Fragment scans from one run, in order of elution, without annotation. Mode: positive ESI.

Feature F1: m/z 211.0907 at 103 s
50-100% at m/z 211.089, 168.070.
20-50% at m/z 196.063, 197.070, 183.087.
5-20% at m/z 169.067, 142.058, 180.053, 102.972, 170.058, 154.080, 184.096, 182.080, 181.078.

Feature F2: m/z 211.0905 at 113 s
50-100% at m/z 168.068, 196.061.
20-50% at m/z 197.069.
5-20% at m/z 183.095, 184.084, 141.049, 86.095, 169.072, 191.059, 72.048, 155.158, 138.135, 181.027, 207.072, 95.052, 167.153, 182.083, 192.100, 84.049, 203.074, 114.090.
0-5% at m/z 154.077.

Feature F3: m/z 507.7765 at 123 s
50-100% at m/z 217.118, 314.170.
20-50% at m/z 266.124, 474.207, 345.163, 110.075, 191.083, 328.197, 208.108.
5-20% at m/z 363.175, 155.094, 476.248, 235.116, 346.161, 237.115, 195.111, 473.229, 267.124, 337.186, 249.097, 183.149, 166.058.

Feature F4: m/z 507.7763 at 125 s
50-100% at m/z 217.116.
20-50% at m/z 314.168, 346.152, 266.126, 363.178, 155.092, 474.205, 208.111, 237.118.
5-20% at m/z 345.164, 110.070, 191.082, 473.226, 296.161, 476.250, 70.067, 491.227, 318.153, 246.120, 329.182, 300.150, 302.162.

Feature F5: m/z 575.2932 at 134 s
50-100% at m/z 428.211, 217.134.
20-50% at m/z 120.083, 331.162, 234.111, 226.118, 245.130, 198.119, 332.166.
5-20% at m/z 429.215, 195.112, 304.188, 216.100, 235.112, 314.133, 326.174, 237.120, 116.073, 323.174, 342.173, 70.068, 371.126.

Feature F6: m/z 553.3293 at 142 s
50-100% at m/z 229.155.
20-50% at m/z 244.128, 212.104, 211.143, 230.113.
5-20% at m/z 213.107, 440.249, 147.079, 183.144, 167.083, 282.117, 310.217, 267.132, 245.112, 309.143, 195.077, 343.190, 325.188, 325.688, 231.127, 272.097, 184.110.

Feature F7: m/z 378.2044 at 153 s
50-100% at m/z 229.152, 167.079.
20-50% at m/z 184.107, 212.108, 239.140, 203.063, 183.148.
5-20% at m/z 70.061, 86.094, 115.052, 195.073, 230.154, 326.174, 157.063, 298.142, 244.140, 263.140, 196.060, 282.135, 98.058, 314.151, 325.182.

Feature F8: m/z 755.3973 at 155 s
50-100% at m/z 229.152, 440.254, 212.104.
20-50% at m/z 230.157, 184.108, 510.218.
5-20% at m/z 354.145, 309.148, 441.248, 187.106, 343.201, 316.154, 553.332, 355.171, 527.244, 424.163, 196.060, 397.145, 472.226, 572.226, 278.113, 279.124.

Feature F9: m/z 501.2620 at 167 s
50-100% at m/z 230.116.
20-50% at m/z 213.086, 217.135, 183.146, 337.224, 233.132.
5-20% at m/z 136.076, 155.079, 261.128, 231.110, 224.136, 301.194, 240.165, 365.227, 408.199, 204.134, 245.136, 172.109, 133.063, 390.183, 70.067, 399.200.

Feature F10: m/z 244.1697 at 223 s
50-100% at m/z 244.170, 159.068.
20-50% at m/z 184.077.
5-20% at m/z 172.074, 242.158, 131.067, 160.070, 175.059, 199.097.
0-5% at m/z 162.050, 173.071, 109.054, 200.065, 185.085, 186.079, 199.889, 213.077, 158.062, 116.004, 112.030, 130.068, 195.070.

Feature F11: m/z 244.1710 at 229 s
50-100% at m/z 244.171, 159.068.
20-50% at m/z 184.076.
5-20% at m/z 185.081, 172.076, 242.154, 175.062, 160.073.
0-5% at m/z 168.083, 173.077, 130.066, 167.070, 158.064, 147.070, 162.058, 145.055, 186.078, 129.060, 200.142, 209.123, 196.185, 95.052.

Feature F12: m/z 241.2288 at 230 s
50-100% at m/z 184.076, 159.069, 185.083.
20-50% at m/z 172.077.
5-20% at m/z 198.093, 168.079, 186.089, 145.051, 182.100, 187.097.
0-5% at m/z 131.066, 183.027, 160.072, 183.902, 199.097, 173.080, 130.068, 158.058, 174.088, 210.101.

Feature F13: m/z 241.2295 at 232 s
50-100% at m/z 159.070.
20-50% at m/z 172.075.
5-20% at m/z 184.083, 173.092, 185.074, 188.994, 169.103, 174.088.
0-5% at m/z 130.061, 199.062, 178.949, 175.056, 186.060, 202.095.

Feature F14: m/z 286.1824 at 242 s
50-100% at m/z 286.180, 184.076.
20-50% at m/z 159.069, 198.094, 158.060, 162.055.
5-20% at m/z 175.062, 172.073, 199.094, 160.071, 270.184, 186.082, 183.070, 185.085, 188.070, 156.083, 146.056, 284.201, 189.073, 228.128, 202.092, 177.069.

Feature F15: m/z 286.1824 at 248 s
50-100% at m/z 286.180, 198.092, 159.069.
20-50% at m/z 184.077, 172.077.
5-20% at m/z 162.056, 186.060, 185.079, 183.070, 158.056, 130.068, 199.098, 175.063, 174.056, 160.073, 188.076, 202.085, 176.073, 241.137, 284.204, 212.109, 200.088.

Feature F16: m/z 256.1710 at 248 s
50-100% at m/z 175.063, 256.169.
20-50% at m/z 184.075, 159.068, 186.058, 188.070.
5-20% at m/z 130.068, 147.071, 172.074, 168.085, 185.085, 146.058, 200.075, 189.081, 198.087, 170.058, 183.069, 195.935, 119.072, 158.058, 98.981, 197.088.

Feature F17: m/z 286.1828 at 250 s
50-100% at m/z 286.180, 198.092, 184.076, 159.070.
20-50% at m/z 172.077, 183.067.
5-20% at m/z 186.084, 162.056, 185.083, 240.136, 175.064, 188.069, 199.098, 158.063, 160.074, 156.079, 200.074, 146.059, 226.123, 284.198, 212.108, 130.068.

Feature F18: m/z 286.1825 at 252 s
50-100% at m/z 286.179, 198.091.
20-50% at m/z 159.069, 184.075, 172.075, 158.061, 162.055.
5-20% at m/z 185.080, 183.068, 212.107, 160.074, 146.061, 174.054, 186.086, 173.080, 176.068, 199.096, 226.123, 240.140, 188.068, 175.060, 196.076.

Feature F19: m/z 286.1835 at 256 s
50-100% at m/z 286.180, 159.068, 198.090, 184.076.
20-50% at m/z 172.077.
5-20% at m/z 162.055, 185.082, 183.068, 158.061, 175.064, 199.095, 186.084, 174.054, 212.106, 146.058, 173.081, 160.072, 202.085, 226.123, 176.073, 240.139, 196.077.

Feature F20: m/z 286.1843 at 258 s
50-100% at m/z 286.182, 198.092.
20-50% at m/z 184.076, 159.069, 183.068.
5-20% at m/z 172.076, 185.082, 162.055, 158.061, 199.097, 175.063, 186.080, 240.138, 226.125, 212.107, 160.073, 146.059, 176.070, 188.071.
0-5% at m/z 268.168, 174.055, 156.080.

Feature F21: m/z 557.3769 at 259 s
50-100% at m/z 286.179, 270.184.
20-50% at m/z 272.203.
5-20% at m/z 288.187, 198.091, 274.198, 271.187, 287.183, 298.216, 272.339, 273.199, 391.713, 214.130.
0-5% at m/z 160.076, 285.205, 284.168, 186.096, 289.201, 331.187, 347.056, 280.125, 217.134.

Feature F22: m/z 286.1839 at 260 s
50-100% at m/z 286.182, 198.092, 159.069, 184.076.
20-50% at m/z 172.076.
5-20% at m/z 162.057, 158.061, 185.082, 183.070, 175.062, 186.080, 160.076, 199.097, 212.107, 240.141, 226.123, 188.069, 146.061, 145.051, 156.080, 176.070, 268.170.

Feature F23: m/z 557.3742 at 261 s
50-100% at m/z 270.186, 286.182, 272.199.
20-50% at m/z 288.191.
5-20% at m/z 287.171, 273.212, 160.076, 299.217, 284.194, 271.188, 289.199, 269.242, 486.897, 145.074, 350.962, 423.324, 360.120, 198.096, 333.081, 214.130.

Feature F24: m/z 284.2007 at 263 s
50-100% at m/z 198.093, 184.076, 159.069.
20-50% at m/z 284.199, 172.078, 175.064, 183.069, 158.062, 162.055, 185.081, 226.123.
5-20% at m/z 188.074, 212.106, 240.143, 196.076, 199.098, 146.062, 173.080, 160.074, 176.071, 130.069, 200.075.

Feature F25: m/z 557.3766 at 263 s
50-100% at m/z 272.203, 270.186, 288.198, 286.181.
5-20% at m/z 271.181, 289.192, 284.195, 298.214, 185.080, 288.093, 152.051, 202.086, 245.128, 259.062, 287.186, 244.131, 258.150, 417.130, 95.083, 198.098, 300.199, 159.062.

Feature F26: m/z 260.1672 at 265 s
50-100% at m/z 260.166, 175.063.
5-20% at m/z 147.069, 176.068, 188.072, 186.056, 146.063.
0-5% at m/z 258.154, 202.091, 189.083, 159.067, 200.097, 214.086, 156.077, 190.090.

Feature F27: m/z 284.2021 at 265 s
50-100% at m/z 159.067, 198.091, 284.200, 172.076.
20-50% at m/z 184.074, 183.069, 186.059, 160.075, 175.062, 199.099, 158.061.
5-20% at m/z 185.084, 147.068, 188.068, 146.061, 176.071, 212.102, 162.060, 174.055, 240.139, 173.084, 200.098.

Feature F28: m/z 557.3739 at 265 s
50-100% at m/z 270.188, 272.202.
20-50% at m/z 288.194, 271.190.
5-20% at m/z 286.177, 287.189, 273.207, 284.205, 285.205, 159.070, 260.171, 289.200.
0-5% at m/z 252.183, 354.145, 212.101, 173.105, 269.883, 298.219, 254.151, 349.066, 340.991.

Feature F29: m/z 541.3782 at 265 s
50-100% at m/z 270.186, 272.201.
5-20% at m/z 271.188, 273.206.
0-5% at m/z 269.257, 172.075, 185.087.

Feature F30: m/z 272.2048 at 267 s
50-100% at m/z 272.203.
20-50% at m/z 159.069, 270.187.
5-20% at m/z 172.076, 184.076, 185.082.
0-5% at m/z 173.081, 160.072, 186.091, 168.080, 198.090, 158.060, 175.062.

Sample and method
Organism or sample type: Pseudomonas aeruginosa
Instrument: microTOF LC
Strain: PA14
Extract: ethyl acetate/methanol
Genotype: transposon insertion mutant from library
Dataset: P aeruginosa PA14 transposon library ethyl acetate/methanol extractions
